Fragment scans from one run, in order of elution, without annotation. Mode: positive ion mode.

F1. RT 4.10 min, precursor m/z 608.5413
264.931, 7 | 282.918, 7 | 309.084, 5 | 353.209, 5 | 396.990, 2 | 399.084, 3 | 448.957, 2 | 503.209, 12 | 548.178, 3 | 551.366, 4 | 589.865, 4 | 591.201, 100 | 591.995, 8 | 592.301, 19

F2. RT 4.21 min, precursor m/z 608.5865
307.991, 78 | 317.053, 43 | 336.772, 93 | 397.074, 3 | 428.711, 43 | 490.835, 48 | 509.052, 14 | 556.833, 13 | 574.210, 35 | 588.117, 100 | 589.087, 90 | 591.120, 26

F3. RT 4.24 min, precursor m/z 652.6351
222.928, 9 | 244.959, 13 | 265.084, 16 | 278.928, 8 | 305.929, 14 | 352.834, 12 | 370.928, 17 | 396.803, 8 | 420.053, 20 | 520.866, 9 | 588.178, 11 | 606.084, 15 | 615.585, 29 | 632.355, 13 | 633.434, 10 | 635.222, 100 | 635.415, 51 | 636.322, 78

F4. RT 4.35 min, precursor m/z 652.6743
296.147, 7 | 335.891, 2 | 515.053, 16 | 547.022, 16 | 561.149, 17 | 569.959, 7 | 575.124, 15 | 589.896, 8 | 597.930, 21 | 606.020, 5 | 615.143, 3 | 618.241, 30 | 629.521, 7 | 633.086, 20 | 633.867, 18 | 634.963, 7 | 635.184, 100 | 636.272, 52

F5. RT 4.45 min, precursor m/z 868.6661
414.170, 6 | 704.392, 5 | 705.334, 3 | 720.368, 4 | 721.323, 4 | 722.365, 17 | 722.604, 4 | 723.390, 3 | 723.570, 5 | 724.474, 3 | 850.509, 100 | 850.788, 4 | 851.489, 41 | 851.646, 8 | 852.563, 12 | 866.519, 7

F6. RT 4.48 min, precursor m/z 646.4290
263.803, 22 | 266.835, 20 | 268.897, 32 | 274.772, 20 | 320.024, 47 | 333.808, 41 | 429.897, 30 | 447.960, 25 | 450.964, 33 | 475.964, 55 | 478.835, 31 | 489.897, 21 | 520.022, 20 | 549.115, 27 | 598.060, 26 | 625.219, 22 | 626.147, 36 | 628.061, 100

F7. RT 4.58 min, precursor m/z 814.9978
379.999, 32 | 457.169, 82 | 475.131, 62 | 493.300, 32 | 560.191, 24 | 570.154, 43 | 571.385, 22 | 588.285, 28 | 589.294, 31 | 642.334, 27 | 683.378, 33 | 684.574, 29 | 701.516, 100 | 702.421, 30 | 796.466, 69 | 796.707, 29 | 797.523, 89 | 798.632, 28

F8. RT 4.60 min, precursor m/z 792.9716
323.147, 22 | 435.045, 22 | 510.147, 7 | 548.342, 29 | 549.275, 22 | 550.362, 8 | 650.147, 8 | 653.116, 11 | 661.433, 32 | 661.650, 12 | 662.505, 30 | 663.304, 7 | 679.303, 13 | 773.200, 14 | 774.499, 100 | 774.812, 15 | 775.570, 40 | 776.587, 13

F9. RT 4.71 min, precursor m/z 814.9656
274.866, 54 | 377.115, 40 | 403.991, 45 | 418.022, 59 | 489.960, 40 | 559.022, 55 | 571.272, 74 | 576.648, 47 | 587.397, 54 | 597.992, 92 | 631.344, 51 | 674.086, 61 | 735.991, 41 | 739.178, 68 | 749.225, 53 | 778.369, 100 | 797.423, 38 | 798.522, 84

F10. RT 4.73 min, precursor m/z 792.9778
322.089, 55 | 366.835, 40 | 435.082, 100 | 541.209, 33 | 548.134, 79 | 661.387, 69 | 662.147, 44 | 662.410, 46 | 670.272, 37 | 681.053, 60 | 707.460, 46 | 711.021, 32 | 728.871, 54 | 753.803, 41 | 755.023, 46 | 774.608, 72 | 775.621, 32 | 791.454, 36

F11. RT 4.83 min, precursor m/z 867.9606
396.119, 6 | 412.117, 23 | 413.126, 6 | 414.156, 22 | 415.162, 4 | 576.282, 6 | 577.274, 2 | 594.101, 2 | 720.391, 62 | 721.442, 35 | 722.395, 100 | 722.546, 9 | 722.733, 2 | 723.392, 44 | 850.447, 9 | 851.457, 7

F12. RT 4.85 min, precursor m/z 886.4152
327.106, 7 | 396.128, 26 | 397.163, 10 | 412.129, 21 | 414.140, 11 | 430.141, 12 | 432.089, 7 | 704.325, 7 | 720.323, 10 | 722.396, 17 | 723.345, 8 | 738.412, 59 | 739.426, 35 | 740.392, 32 | 741.432, 14 | 866.456, 16 | 867.468, 12 | 884.538, 100

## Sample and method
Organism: Fungi
Acquired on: amaZon X
Preparation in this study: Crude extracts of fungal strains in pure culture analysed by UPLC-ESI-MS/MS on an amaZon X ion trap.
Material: crude extract of pure fungal culture
Method: UPLC-ESI-MS/MS, amaZon X
Setting: root endosphere isolate
Title: Metabolomics-based chemotaxonomy of root endophytic fungi - UPLC-ESI-MS/MS dataset
Keywords: Endophytes, Fungi
MassIVE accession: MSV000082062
